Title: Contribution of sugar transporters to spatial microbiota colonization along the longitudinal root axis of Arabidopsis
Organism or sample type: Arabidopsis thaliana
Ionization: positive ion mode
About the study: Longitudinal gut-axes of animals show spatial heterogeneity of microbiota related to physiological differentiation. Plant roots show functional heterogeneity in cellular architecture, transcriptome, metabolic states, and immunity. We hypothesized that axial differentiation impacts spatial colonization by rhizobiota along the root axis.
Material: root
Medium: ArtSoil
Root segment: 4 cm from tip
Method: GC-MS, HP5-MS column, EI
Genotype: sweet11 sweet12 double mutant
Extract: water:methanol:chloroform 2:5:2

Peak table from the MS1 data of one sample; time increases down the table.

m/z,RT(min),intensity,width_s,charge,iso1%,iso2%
248.1,9.90,1.6e3,2,-,-,-
144.0,9.90,1.4e3,2,-,-,-
190.0,9.90,1.3e3,2,-,-,-
133.0,9.90,1.2e4,2,-,-,-
132.0,9.90,8.6e3,2,-,-,-
102.1,9.90,6.8e3,1,-,-,-
204.0,9.90,6.3e3,2,-,-,-
103.0,9.90,5.3e3,2,-,-,-
115.0,9.90,4.4e3,2,-,-,-
191.0,9.90,4.4e3,2,-,-,-
135.0,9.90,3.2e3,2,-,-,-
174.0,9.90,3.2e3,1,-,-,-
159.0,9.90,3.2e3,2,-,-,-
186.0,9.90,3.0e3,2,-,-,-
172.1,9.90,2.9e3,2,-,-,-
205.0,9.90,2.7e3,2,-,-,-
160.0,9.90,2.6e3,2,-,-,-
158.1,9.90,2.2e3,2,-,-,-
216.1,9.90,2.2e3,2,-,-,-
231.0,9.90,1.9e3,2,-,-,-
175.0,9.90,1.8e3,2,-,-,-
156.1,9.90,1.7e3,2,-,-,-
276.1,9.90,1.7e3,2,-,-,-
163.0,9.90,1.5e3,2,-,-,-
88.0,9.90,1.4e3,2,-,-,-
232.1,9.90,1.3e3,2,-,-,-
72.1,9.90,9.3e3,2,-,-,-
294.1,9.90,6.0e3,1,1,26,4
114.1,9.90,5.9e3,2,-,-,-
230.1,9.90,5.3e3,1,-,-,-
188.0,9.90,2.3e3,2,-,-,-
168.1,9.90,1.8e3,2,-,-,-
61.0,9.90,1.6e3,3,-,-,-
84.1,9.91,1.1e4,2,-,-,-
126.1,9.91,8.6e3,2,-,-,-
113.1,9.91,1.1e4,2,-,-,-
198.2,9.91,1.0e4,2,-,-,-
83.1,9.91,9.5e3,2,-,-,-
98.1,9.91,9.3e3,2,-,-,-
112.1,9.91,8.4e3,2,-,-,-
97.1,9.91,7.0e3,2,-,-,-
141.1,9.91,6.5e3,2,-,-,-
140.1,9.91,5.6e3,1,-,-,-
155.1,9.91,4.5e3,2,-,-,-
154.1,9.91,4.0e3,2,-,-,-
111.1,9.91,3.2e3,2,-,-,-
199.1,9.91,2.8e3,2,1,24,-
82.0,9.91,2.8e3,2,-,-,-
169.1,9.91,2.7e3,2,-,-,-
96.0,9.91,2.4e3,2,-,-,-
66.9,9.91,2.4e3,2,-,-,-
68.1,9.91,1.8e3,2,-,-,-
173.1,9.91,1.8e3,2,-,-,-
228.1,9.91,6.5e3,1,1,21,-
89.0,9.91,3.7e3,2,-,-,-
157.0,9.91,3.1e3,2,-,-,-
171.0,9.91,2.5e3,4,-,-,-
81.0,9.91,1.3e3,2,-,-,-
142.1,9.94,3.6e3,2,-,-,-
268.1,9.94,1.6e3,1,-,-,-
253.0,9.94,1.6e3,3,-,-,-
174.0,9.95,3.3e3,1,-,-,-
228.0,9.97,1.9e3,2,-,-,-
337.1,9.99,4.4e3,1,1,24,-
181.0,9.99,3.0e3,2,-,-,-
156.0,9.99,2.9e3,2,-,-,-
153.0,9.99,2.7e3,2,-,-,-
238.0,9.99,2.0e3,2,-,-,-
352.1,9.99,1.4e3,1,1,36,-
114.0,9.99,1.3e3,2,-,-,-
283.1,9.99,6.6e3,2,1,27,9
355.0,9.99,6.4e3,2,1,36,24
158.0,9.99,2.7e3,2,-,-,-
444.1,9.99,1.5e3,2,-,-,-
281.0,9.99,1.0e4,2,1,31,-
267.0,9.99,5.7e3,2,1,31,25
261.1,9.99,3.5e3,1,1,28,19
191.0,9.99,3.3e3,2,1,24,25
443.1,9.99,3.1e3,2,-,-,-
339.0,9.99,1.5e3,1,1,25,27
205.0,9.99,1.4e3,2,-,-,-
239.0,10.00,4.9e3,2,1,28,16
254.0,10.00,3.5e3,2,-,-,-
146.1,10.01,3.7e3,2,-,-,-
231.0,10.01,1.3e3,1,-,-,-
128.1,10.03,5.5e3,2,-,-,-
185.0,10.03,1.9e3,3,-,-,-
112.0,10.03,1.3e3,4,-,-,-
72.0,10.04,1.0e4,2,-,-,-
114.1,10.04,6.6e3,2,-,-,-
143.1,10.04,5.1e3,2,1,18,-
111.1,10.04,4.6e3,2,-,-,-
303.1,10.04,2.4e3,2,1,28,-
219.1,10.04,2.2e3,2,-,-,-
95.0,10.04,2.2e3,2,-,-,-
169.0,10.04,1.5e3,2,-,-,-
204.0,10.04,1.4e3,2,-,-,-
243.1,10.05,1.6e3,1,-,-,-
174.0,10.05,1.8e3,2,-,-,-
337.1,10.06,1.7e3,2,1,29,13
283.1,10.06,1.4e3,2,1,33,23
181.1,10.06,2.5e3,1,-,-,-
139.0,10.06,2.4e3,2,-,-,-
224.0,10.06,1.8e3,2,1,20,-
156.0,10.06,1.7e3,2,-,-,-
102.0,10.07,2.3e3,2,-,-,-
220.1,10.07,1.0e4,2,-,-,-
154.0,10.07,3.0e3,2,-,-,-
221.0,10.07,3.0e3,2,-,-,-
275.1,10.07,1.8e3,1,-,-,-
97.0,10.08,2.6e3,3,-,-,-
129.0,10.08,6.5e3,2,-,-,-
143.1,10.08,4.8e3,2,-,-,-
141.0,10.08,4.6e3,2,-,-,-
159.0,10.08,3.9e3,2,-,-,-
83.0,10.08,2.0e3,3,-,-,-
125.0,10.08,2.0e3,2,-,-,-
104.0,10.08,2.6e3,2,-,-,-
217.0,10.09,1.8e3,3,-,-,-
140.0,10.10,1.4e3,2,-,-,-
174.0,10.12,1.4e3,1,-,-,-
88.0,10.13,1.8e3,2,-,-,-
143.0,10.14,3.1e3,2,-,-,-
141.0,10.14,1.9e3,2,-,-,-
129.0,10.14,1.7e3,3,-,-,-
113.0,10.14,1.5e3,4,-,-,-
97.0,10.14,2.1e3,2,-,-,-
103.0,10.15,5.5e3,2,-,-,-
219.1,10.15,2.8e3,2,-,-,-
229.0,10.15,1.5e3,2,1,26,-
85.1,10.16,4.5e3,3,-,-,-
99.0,10.16,1.7e3,4,-,-,-
114.1,10.18,5.1e3,2,-,-,-
299.0,10.20,1.4e3,3,1,28,-
373.1,10.21,1.2e4,2,1,31,21
139.9,10.21,1.5e3,2,-,-,-
185.0,10.21,1.9e3,2,-,-,-
234.1,10.22,3.3e3,2,1,24,12
129.1,10.22,2.8e3,2,-,-,-
144.0,10.22,2.8e3,2,-,-,-
118.9,10.22,1.8e3,2,-,-,-
245.0,10.22,7.0e3,1,1,25,11
146.1,10.22,3.2e3,2,-,-,-
118.0,10.22,2.8e3,2,-,-,-
220.0,10.22,2.6e3,1,-,-,-
202.0,10.22,2.6e3,1,1,25,-
128.0,10.22,1.7e3,4,-,-,-
262.0,10.22,1.6e3,2,1,23,-
100.0,10.22,3.1e3,2,-,-,-
159.0,10.22,2.4e3,2,-,-,-
61.0,10.22,1.8e3,2,-,-,-
102.0,10.24,4.4e3,2,-,-,-
89.0,10.24,1.5e3,3,-,-,-
125.0,10.24,2.0e3,2,-,-,-
218.1,10.25,3.3e3,2,1,25,-
217.0,10.27,1.3e3,2,-,-,-
228.0,10.27,3.3e3,2,1,22,-
189.0,10.28,1.6e3,2,-,-,-
248.1,10.29,1.1e4,2,1,26,16
86.0,10.29,2.7e3,2,-,-,-
174.1,10.29,1.1e4,2,1,21,13
290.0,10.29,3.3e3,2,1,27,16
144.0,10.30,1.5e3,2,-,-,-
185.0,10.32,2.1e3,2,-,-,-
257.0,10.32,2.0e3,1,1,29,-
129.1,10.33,2.7e3,2,-,-,-
350.1,10.37,1.7e3,2,1,27,-
142.0,10.37,2.3e3,2,-,-,-
185.1,10.39,1.6e3,2,-,-,-
129.1,10.39,2.7e3,2,-,-,-
201.0,10.40,2.4e3,2,-,-,-
205.0,10.40,2.1e3,2,-,-,-
257.0,10.44,4.2e3,2,-,-,-
142.0,10.45,3.5e3,2,-,-,-
258.0,10.46,2.1e3,2,-,-,-
258.1,10.46,2.2e3,1,-,-,-
156.0,10.50,1.6e3,3,-,-,-
185.0,10.51,1.8e3,2,-,-,-
155.0,10.51,1.3e3,3,-,-,-
117.0,10.51,5.7e3,2,-,-,-
132.0,10.51,2.9e3,2,-,-,-
145.0,10.51,1.6e3,2,-,-,-
229.1,10.52,6.8e3,2,1,22,12
201.0,10.52,1.4e3,2,-,-,-
218.1,10.54,3.6e3,2,1,26,17
142.0,10.54,3.6e3,2,-,-,-
85.1,10.55,4.4e3,4,-,-,-
99.1,10.55,1.9e3,4,-,-,-
113.0,10.55,1.8e3,4,-,-,-
183.1,10.55,1.3e3,2,-,-,-
71.1,10.56,5.4e3,3,-,-,-
171.0,10.57,1.7e3,2,-,-,-
84.0,10.57,1.4e3,6,-,-,-
337.1,10.57,3.3e3,2,1,35,10
70.0,10.57,3.0e3,4,-,-,-
82.0,10.57,1.8e3,2,-,-,-
224.0,10.58,9.5e3,2,1,15,6
283.1,10.58,6.8e3,2,1,26,13
352.1,10.58,2.7e3,2,1,26,16
157.0,10.58,4.5e3,2,1,15,-
111.0,10.58,2.4e3,2,-,-,-
195.0,10.58,1.6e3,2,-,-,-
129.1,10.58,7.0e3,2,-,-,-
83.1,10.58,2.2e3,3,-,-,-
88.0,10.58,1.4e3,2,-,-,-
252.0,10.59,3.6e3,2,-,-,-
98.0,10.60,1.9e3,2,-,-,-
128.1,10.60,3.6e3,2,-,-,-
209.0,10.60,2.7e3,2,1,17,-
141.0,10.60,1.8e3,2,-,-,-
115.0,10.61,2.3e3,2,-,-,-
243.0,10.61,1.9e3,1,-,-,-
100.0,10.61,1.8e3,4,-,-,-
169.0,10.61,1.4e3,2,-,-,-
116.0,10.61,1.4e3,6,-,-,-
146.1,10.63,3.7e3,2,-,-,-
187.0,10.63,2.6e3,2,-,-,-
218.0,10.63,1.3e3,2,-,-,-
174.0,10.63,1.2e3,2,-,-,-
221.0,10.63,1.3e3,2,-,-,-
350.1,10.64,7.4e3,2,1,39,20
160.0,10.66,1.3e3,3,-,-,-
142.0,10.66,2.1e3,2,-,-,-
144.0,10.66,1.7e3,2,-,-,-
141.0,10.70,2.2e3,1,-,-,-
83.0,10.70,1.3e3,3,-,-,-
255.1,10.72,7.4e3,1,1,20,18
202.0,10.77,1.3e3,2,-,-,-
103.0,10.77,7.2e3,2,-,-,-
172.0,10.77,4.0e3,2,-,-,-
191.0,10.77,3.6e3,2,-,-,-
262.0,10.77,1.8e3,2,1,28,-
144.0,10.77,1.6e3,2,-,-,-
173.0,10.77,5.0e3,2,-,-,-
139.0,10.77,1.8e3,2,-,-,-
128.0,10.77,1.7e3,2,-,-,-
229.0,10.78,1.8e3,2,-,-,-
201.0,10.78,1.7e3,2,-,-,-
89.0,10.78,1.6e3,2,-,-,-
179.0,10.79,4.8e3,2,1,19,16
211.0,10.79,6.9e3,1,1,15,10
253.0,10.79,2.6e3,1,1,28,-
136.0,10.79,1.6e3,2,-,-,-
142.0,10.82,5.4e3,2,-,-,-
337.1,10.82,2.5e3,1,1,29,17
352.1,10.82,1.9e3,1,1,33,-
206.0,10.83,4.4e3,2,-,-,-
283.1,10.83,2.8e3,2,1,25,14
100.0,10.83,2.5e3,2,-,-,-
243.0,10.83,1.9e3,2,-,-,-
103.0,10.87,6.3e3,2,-,-,-
262.1,10.87,5.2e3,2,1,23,-
172.0,10.87,3.0e3,2,-,-,-
89.0,10.87,1.9e3,2,-,-,-
173.1,10.88,4.8e3,2,1,18,-
382.9,10.89,1.7e3,2,-,-,-
324.9,10.89,1.6e3,2,-,-,-
503.2,10.89,7.2e3,2,1,49,-
326.9,10.89,1.2e4,2,1,33,23
341.0,10.89,7.4e3,2,1,30,23
416.0,10.89,4.4e3,2,-,-,-
399.0,10.89,4.4e3,2,-,-,-
417.0,10.89,3.0e3,2,1,29,13
505.1,10.89,2.8e3,2,1,34,18
400.0,10.89,2.1e3,2,-,-,-
401.0,10.89,1.5e3,2,1,32,-
384.9,10.89,1.3e3,2,1,36,-
415.0,10.90,9.6e3,2,-,-,-
271.1,10.90,7.2e3,2,1,19,10
98.1,10.91,3.3e3,2,-,-,-
200.0,10.91,1.8e3,2,-,-,-
99.1,10.91,3.8e3,3,-,-,-
70.1,10.91,3.1e3,3,-,-,-
71.1,10.91,8.7e3,3,-,-,-
85.1,10.91,7.0e3,3,-,-,-
113.1,10.92,2.5e3,3,-,-,-
116.0,10.92,2.4e3,2,-,-,-
61.0,10.92,1.8e3,2,-,-,-
221.1,10.92,6.4e3,2,1,26,16
72.1,10.92,6.3e3,2,-,-,-
207.0,10.92,3.9e3,4,1,23,-
135.0,10.92,3.3e3,2,-,-,-
129.0,10.92,3.1e3,4,-,-,-
119.0,10.92,2.3e3,2,-,-,-
155.0,10.92,2.1e3,3,-,-,-
204.0,10.92,2.0e3,2,-,-,-
117.0,10.93,1.1e4,2,-,-,-
171.0,10.93,1.0e4,2,1,16,21
263.1,10.93,9.6e3,2,1,26,-
306.1,10.93,7.0e3,2,-,-,-
143.0,10.93,6.7e3,2,1,19,20
319.1,10.93,6.1e3,2,1,27,13
203.0,10.93,2.7e3,2,-,-,-
132.0,10.93,2.5e3,2,-,-,-
205.0,10.93,1.9e3,2,-,-,-
305.1,10.93,3.9e3,2,-,-,-
151.0,10.93,1.9e3,2,-,-,-
260.0,10.93,1.6e3,2,-,-,-
84.0,10.94,2.5e3,5,-,-,-
209.0,10.95,1.3e3,3,-,-,-
243.0,10.96,1.7e3,2,-,-,-
95.0,10.99,1.6e3,2,-,-,-
97.1,10.99,4.5e3,3,-,-,-
99.1,10.99,3.9e3,3,-,-,-
109.0,10.99,1.7e3,2,-,-,-
83.0,10.99,1.6e3,4,-,-,-
81.0,10.99,1.4e3,4,-,-,-
123.1,11.00,2.6e3,2,-,-,-
86.0,11.02,2.7e3,2,-,-,-
200.0,11.02,1.8e3,2,-,-,-
102.0,11.02,1.9e3,2,-,-,-
185.0,11.02,1.3e3,2,-,-,-
103.0,11.03,8.2e3,2,1,16,-
161.1,11.03,8.2e3,2,1,14,9
146.0,11.03,3.2e3,3,-,-,-
88.0,11.03,2.6e3,2,-,-,-
275.0,11.03,1.5e3,2,-,-,-
243.1,11.03,1.1e4,1,1,21,12
115.1,11.03,9.6e3,2,-,-,-
100.1,11.03,8.2e3,2,-,-,-
101.0,11.03,6.5e3,2,-,-,-
128.0,11.03,6.2e3,2,-,-,-
111.0,11.03,3.1e3,2,-,-,-
145.0,11.03,2.1e3,2,-,-,-
172.0,11.03,1.9e3,2,-,-,-
201.0,11.03,1.4e3,2,-,-,-
142.0,11.03,1.3e3,2,-,-,-
141.0,11.03,2.1e3,2,-,-,-
114.0,11.04,1.3e3,4,-,-,-
227.1,11.04,1.9e3,3,-,-,-
221.0,11.06,2.7e3,2,-,-,-
146.1,11.11,2.3e3,2,-,-,-
109.1,11.11,1.1e4,2,-,-,-
141.1,11.11,8.7e3,2,-,-,-
132.0,11.11,8.4e3,2,-,-,-
72.1,11.11,7.3e3,2,-,-,-
113.1,11.11,6.7e3,2,-,-,-
214.1,11.11,5.9e3,2,-,-,-
70.1,11.11,5.5e3,2,-,-,-
116.0,11.11,4.1e3,2,-,-,-
115.1,11.11,3.4e3,2,-,-,-
185.0,11.11,3.3e3,2,-,-,-
61.0,11.11,3.0e3,2,-,-,-
171.0,11.11,2.8e3,2,-,-,-
172.0,11.11,2.7e3,2,-,-,-
81.0,11.11,2.7e3,2,-,-,-
82.1,11.11,2.7e3,2,-,-,-
67.0,11.11,2.7e3,3,-,-,-
124.0,11.11,1.6e3,2,-,-,-
88.0,11.11,1.3e3,2,-,-,-
96.1,11.11,8.7e3,2,-,-,-
201.1,11.11,6.7e3,2,1,22,-
121.1,11.11,6.2e3,2,1,9,16
173.1,11.11,6.1e3,2,-,-,-
95.1,11.11,5.5e3,2,-,-,-
71.1,11.11,5.4e3,2,-,-,-
87.0,11.11,4.6e3,2,-,-,-
137.0,11.11,3.1e3,2,-,-,-
93.0,11.11,2.8e3,2,-,-,-
101.0,11.11,2.8e3,2,-,-,-
104.9,11.11,2.3e3,2,-,-,-
89.0,11.11,2.2e3,2,-,-,-
228.1,11.11,2.0e3,2,-,-,-
227.1,11.11,1.8e3,2,-,-,-
208.0,11.12,2.2e3,2,-,-,-
191.1,11.13,9.7e3,2,1,21,13
244.1,11.13,2.4e3,2,-,-,-
174.1,11.15,8.5e3,2,-,-,-
142.0,11.15,3.6e3,2,-,-,-
175.1,11.15,2.2e3,2,-,-,-
102.0,11.15,1.5e3,2,-,-,-
268.0,11.15,1.4e3,2,-,-,-
267.0,11.15,2.9e3,2,-,-,-
369.1,11.16,2.9e3,2,1,31,15
349.1,11.16,2.7e3,2,1,19,-
205.0,11.17,1.8e3,2,-,-,-
217.1,11.17,2.7e3,2,-,-,-
221.0,11.18,2.3e3,3,-,-,-
198.0,11.18,1.3e3,2,-,-,-
114.0,11.20,2.7e3,2,-,-,-
128.1,11.23,1.1e4,2,-,-,-
250.0,11.23,2.3e3,1,1,29,20
208.0,11.23,2.2e3,2,-,-,-
293.1,11.23,3.9e3,2,-,-,-
61.0,11.23,3.9e3,4,-,-,-
348.1,11.23,2.4e3,1,-,-,-
223.0,11.23,1.3e3,2,-,-,-
246.0,11.24,1.9e3,2,-,-,-
104.0,11.24,1.3e3,5,-,-,-
292.1,11.24,9.8e3,2,-,-,-
189.1,11.24,9.2e3,2,-,-,-
163.1,11.24,7.7e3,2,-,-,-
143.0,11.24,3.3e3,3,-,-,-
191.0,11.24,2.9e3,2,-,-,-
222.0,11.24,1.3e3,2,-,-,-
334.1,11.25,9.4e3,2,1,29,16
142.0,11.25,6.5e3,2,-,-,-
70.0,11.25,6.5e3,2,-,-,-
190.1,11.25,6.1e3,2,-,-,-
172.0,11.25,5.8e3,2,-,-,-
